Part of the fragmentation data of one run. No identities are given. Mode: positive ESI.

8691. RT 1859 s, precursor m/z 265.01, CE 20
moz = { 223.98, 241.99, 250.99, 251.99 };
rel = { 49, 52, 100, 32 };

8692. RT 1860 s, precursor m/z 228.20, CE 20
moz = { 69.07, 81.07, 95.09, 97.11, 109.11 };
rel = { 26, 24, 100, 32, 46 };

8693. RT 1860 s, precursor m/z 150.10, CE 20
moz = { 150.10 };
rel = { 100 };

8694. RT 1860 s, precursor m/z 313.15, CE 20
moz = { 91.06, 149.03 };
rel = { 100, 36 };

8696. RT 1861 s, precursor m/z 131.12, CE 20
moz = { 86.10, 89.08 };
rel = { 100, 22 };

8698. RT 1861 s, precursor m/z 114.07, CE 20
moz = { 70.07, 114.07 };
rel = { 66, 100 };

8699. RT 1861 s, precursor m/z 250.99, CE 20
moz = { 196.97, 223.98, 241.99, 250.99 };
rel = { 75, 100, 66, 47 };

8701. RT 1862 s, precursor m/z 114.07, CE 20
moz = { 70.07, 114.07 };
rel = { 87, 100 };

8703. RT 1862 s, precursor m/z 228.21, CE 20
moz = { 67.06, 81.07, 95.09, 109.11 };
rel = { 42, 42, 100, 57 };

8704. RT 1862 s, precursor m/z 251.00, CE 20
moz = { 196.97, 223.98, 241.99, 250.99 };
rel = { 78, 100, 85, 58 };

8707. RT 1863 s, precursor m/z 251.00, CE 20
moz = { 196.97, 223.98, 241.99, 251.00 };
rel = { 78, 88, 100, 57 };

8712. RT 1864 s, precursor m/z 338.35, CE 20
moz = { 338.35 };
rel = { 100 };

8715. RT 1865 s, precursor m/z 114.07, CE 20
moz = { 70.07, 114.07 };
rel = { 91, 100 };

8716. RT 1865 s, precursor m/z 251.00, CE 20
moz = { 196.97, 223.98, 241.99, 251.00 };
rel = { 72, 100, 84, 41 };

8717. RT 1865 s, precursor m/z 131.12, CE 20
moz = { 86.10 };
rel = { 100 };

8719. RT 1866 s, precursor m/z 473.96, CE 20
moz = { 464.97, 473.97 };
rel = { 100, 98 };

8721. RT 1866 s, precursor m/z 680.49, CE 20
moz = { 607.40, 663.46, 664.47, 665.47 };
rel = { 17, 100, 53, 18 };

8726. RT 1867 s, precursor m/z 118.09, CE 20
moz = { 72.08 };
rel = { 100 };

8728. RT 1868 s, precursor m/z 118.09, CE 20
moz = { 72.08 };
rel = { 100 };

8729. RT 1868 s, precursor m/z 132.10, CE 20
moz = { 86.10, 89.07 };
rel = { 100, 41 };

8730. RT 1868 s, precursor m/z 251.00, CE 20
moz = { 196.97, 223.98, 241.99, 250.99 };
rel = { 51, 86, 100, 58 };

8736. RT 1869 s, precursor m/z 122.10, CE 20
moz = { 122.10 };
rel = { 100 };

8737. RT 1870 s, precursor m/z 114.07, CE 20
moz = { 70.07, 114.07 };
rel = { 92, 100 };

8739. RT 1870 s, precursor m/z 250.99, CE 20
moz = { 196.97, 223.98, 241.99, 251.00 };
rel = { 49, 100, 57, 45 };

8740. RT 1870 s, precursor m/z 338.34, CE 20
moz = { 90.06, 338.35 };
rel = { 100, 72 };

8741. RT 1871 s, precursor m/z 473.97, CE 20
moz = { 464.97, 473.96 };
rel = { 69, 100 };

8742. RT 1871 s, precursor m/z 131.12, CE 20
moz = { 86.10 };
rel = { 100 };

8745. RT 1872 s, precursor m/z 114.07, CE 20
moz = { 70.07, 114.07 };
rel = { 100, 68 };

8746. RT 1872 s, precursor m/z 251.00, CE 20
moz = { 196.97, 223.98, 241.99, 250.99 };
rel = { 53, 100, 65, 37 };

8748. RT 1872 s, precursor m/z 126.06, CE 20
moz = { 125.08 };
rel = { 100 };

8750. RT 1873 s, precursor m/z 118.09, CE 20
moz = { 72.08 };
rel = { 100 };

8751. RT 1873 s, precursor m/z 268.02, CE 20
moz = { 98.99, 196.97, 223.98, 241.99, 250.99, 251.99 };
rel = { 13, 13, 50, 45, 100, 22 };

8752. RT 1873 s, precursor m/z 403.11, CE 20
moz = { 403.10 };
rel = { 100 };

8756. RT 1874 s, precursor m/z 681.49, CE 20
moz = { 607.40, 608.41, 663.47, 664.47, 665.47 };
rel = { 21, 11, 100, 43, 14 };

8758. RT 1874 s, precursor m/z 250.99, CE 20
moz = { 196.97, 223.98, 241.99, 251.00 };
rel = { 55, 100, 69, 63 };

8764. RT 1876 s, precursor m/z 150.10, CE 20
moz = { 150.10 };
rel = { 100 };

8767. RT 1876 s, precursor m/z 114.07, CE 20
moz = { 70.07, 114.07 };
rel = { 97, 100 };

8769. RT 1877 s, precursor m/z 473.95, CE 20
moz = { 464.97, 473.97 };
rel = { 100, 84 };

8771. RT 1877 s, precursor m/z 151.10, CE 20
moz = { 150.10 };
rel = { 100 };

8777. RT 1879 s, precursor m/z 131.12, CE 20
moz = { 84.08, 86.10 };
rel = { 25, 100 };

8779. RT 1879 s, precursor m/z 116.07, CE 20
moz = { 70.07, 72.08 };
rel = { 26, 100 };

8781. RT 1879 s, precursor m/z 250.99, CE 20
moz = { 196.97, 223.98, 241.99, 250.99 };
rel = { 50, 92, 100, 51 };

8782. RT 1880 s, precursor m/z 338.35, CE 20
moz = { 90.06, 338.35 };
rel = { 71, 100 };

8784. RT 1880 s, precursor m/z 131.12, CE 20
moz = { 86.10, 131.12 };
rel = { 100, 24 };

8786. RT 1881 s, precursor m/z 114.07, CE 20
moz = { 70.07, 114.07 };
rel = { 100, 77 };

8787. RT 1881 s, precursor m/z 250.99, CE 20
moz = { 196.97, 223.98, 241.99, 251.00 };
rel = { 73, 100, 83, 45 };

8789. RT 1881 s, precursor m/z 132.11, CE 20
moz = { 86.10 };
rel = { 100 };

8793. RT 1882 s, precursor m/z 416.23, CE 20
moz = { 119.09 };
rel = { 100 };

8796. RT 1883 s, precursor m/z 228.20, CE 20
moz = { 67.06, 81.07, 83.09, 95.09, 109.11 };
rel = { 37, 50, 43, 100, 59 };

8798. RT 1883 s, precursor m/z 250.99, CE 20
moz = { 196.97, 223.98, 241.99, 251.00 };
rel = { 70, 100, 95, 46 };

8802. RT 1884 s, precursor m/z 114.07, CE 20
moz = { 70.07, 114.07 };
rel = { 100, 68 };

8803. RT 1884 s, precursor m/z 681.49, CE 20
moz = { 607.40, 608.40, 663.46, 664.47 };
rel = { 23, 10, 100, 42 };

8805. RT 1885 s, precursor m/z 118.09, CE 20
moz = { 72.08 };
rel = { 100 };

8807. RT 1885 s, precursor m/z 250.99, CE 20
moz = { 196.97, 223.98, 241.99, 251.00 };
rel = { 70, 100, 98, 58 };

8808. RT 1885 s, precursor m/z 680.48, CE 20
moz = { 607.40, 608.41, 663.46, 664.47, 665.48 };
rel = { 20, 11, 100, 48, 13 };

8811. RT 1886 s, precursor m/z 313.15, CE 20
moz = { 91.06, 149.03 };
rel = { 100, 39 };

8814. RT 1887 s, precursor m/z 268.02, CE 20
moz = { 196.97, 223.98, 241.99, 250.99, 251.99 };
rel = { 10, 48, 43, 100, 26 };

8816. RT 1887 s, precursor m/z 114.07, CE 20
moz = { 70.07, 114.07 };
rel = { 70, 100 };

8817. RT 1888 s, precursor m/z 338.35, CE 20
moz = { 90.06, 338.35 };
rel = { 77, 100 };

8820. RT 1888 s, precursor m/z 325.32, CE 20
moz = { 311.30 };
rel = { 100 };

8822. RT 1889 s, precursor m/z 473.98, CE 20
moz = { 464.97, 473.97 };
rel = { 61, 100 };

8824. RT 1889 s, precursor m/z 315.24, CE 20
moz = { 91.06, 149.03 };
rel = { 100, 39 };

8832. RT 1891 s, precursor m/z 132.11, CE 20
moz = { 86.10, 89.07 };
rel = { 100, 33 };

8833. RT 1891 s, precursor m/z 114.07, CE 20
moz = { 70.07, 114.07 };
rel = { 98, 100 };

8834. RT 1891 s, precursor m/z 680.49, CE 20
moz = { 607.40, 663.46, 664.47, 665.47 };
rel = { 18, 100, 38, 12 };

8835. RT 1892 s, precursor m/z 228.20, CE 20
moz = { 67.06, 83.09, 95.09, 109.11 };
rel = { 35, 49, 100, 54 };

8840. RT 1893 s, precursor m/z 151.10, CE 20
moz = { 150.10 };
rel = { 100 };

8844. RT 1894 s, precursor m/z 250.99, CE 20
moz = { 196.97, 223.98, 241.99, 251.00 };
rel = { 50, 100, 82, 35 };

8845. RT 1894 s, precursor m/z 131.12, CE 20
moz = { 86.10 };
rel = { 100 };

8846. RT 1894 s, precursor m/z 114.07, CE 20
moz = { 70.07, 114.07 };
rel = { 85, 100 };

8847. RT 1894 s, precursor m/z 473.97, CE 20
moz = { 464.97, 473.97 };
rel = { 100, 87 };

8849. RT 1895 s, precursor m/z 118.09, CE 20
moz = { 72.08 };
rel = { 100 };

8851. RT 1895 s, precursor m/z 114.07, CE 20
moz = { 70.07, 114.07 };
rel = { 92, 100 };

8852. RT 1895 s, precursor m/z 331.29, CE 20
moz = { 91.06 };
rel = { 100 };

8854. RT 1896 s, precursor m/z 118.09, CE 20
moz = { 72.08 };
rel = { 100 };

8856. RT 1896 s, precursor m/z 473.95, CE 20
moz = { 464.97, 473.97 };
rel = { 48, 100 };

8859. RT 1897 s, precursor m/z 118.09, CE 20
moz = { 72.08 };
rel = { 100 };

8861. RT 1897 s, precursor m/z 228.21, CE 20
moz = { 67.06, 81.07, 95.09, 109.11 };
rel = { 59, 68, 100, 84 };

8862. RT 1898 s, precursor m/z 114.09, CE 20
moz = { 70.07, 114.07 };
rel = { 72, 100 };

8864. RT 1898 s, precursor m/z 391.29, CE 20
moz = { 149.03 };
rel = { 100 };

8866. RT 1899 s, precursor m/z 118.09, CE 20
moz = { 70.07, 72.08 };
rel = { 18, 100 };

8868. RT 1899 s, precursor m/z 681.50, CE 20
moz = { 607.40, 608.40, 663.47, 664.47, 665.47 };
rel = { 22, 10, 100, 52, 18 };

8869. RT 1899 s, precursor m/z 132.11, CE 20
moz = { 86.10 };
rel = { 100 };

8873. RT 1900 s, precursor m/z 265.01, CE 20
moz = { 196.97, 223.98, 241.99, 250.99, 251.99 };
rel = { 23, 86, 76, 100, 25 };

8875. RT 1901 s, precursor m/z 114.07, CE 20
moz = { 70.07, 114.07 };
rel = { 100, 77 };

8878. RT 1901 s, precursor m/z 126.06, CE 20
moz = { 125.08 };
rel = { 100 };

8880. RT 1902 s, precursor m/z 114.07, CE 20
moz = { 70.07, 114.07 };
rel = { 100, 93 };

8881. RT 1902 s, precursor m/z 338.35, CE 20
moz = { 90.06, 338.35 };
rel = { 100, 98 };

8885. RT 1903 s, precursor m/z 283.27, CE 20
moz = { 73.03 };
rel = { 100 };

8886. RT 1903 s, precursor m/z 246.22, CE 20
moz = { 246.21 };
rel = { 100 };

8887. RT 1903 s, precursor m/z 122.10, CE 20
moz = { 122.10 };
rel = { 100 };

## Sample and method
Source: Homo sapiens
MS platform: Bruker Impact II QqTOF
Material: serum
Method: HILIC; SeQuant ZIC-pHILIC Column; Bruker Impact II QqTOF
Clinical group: decompensated NAFLD-related cirrhosis
Sample: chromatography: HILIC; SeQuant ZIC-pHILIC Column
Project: Cirrhosis-related metabolomics study
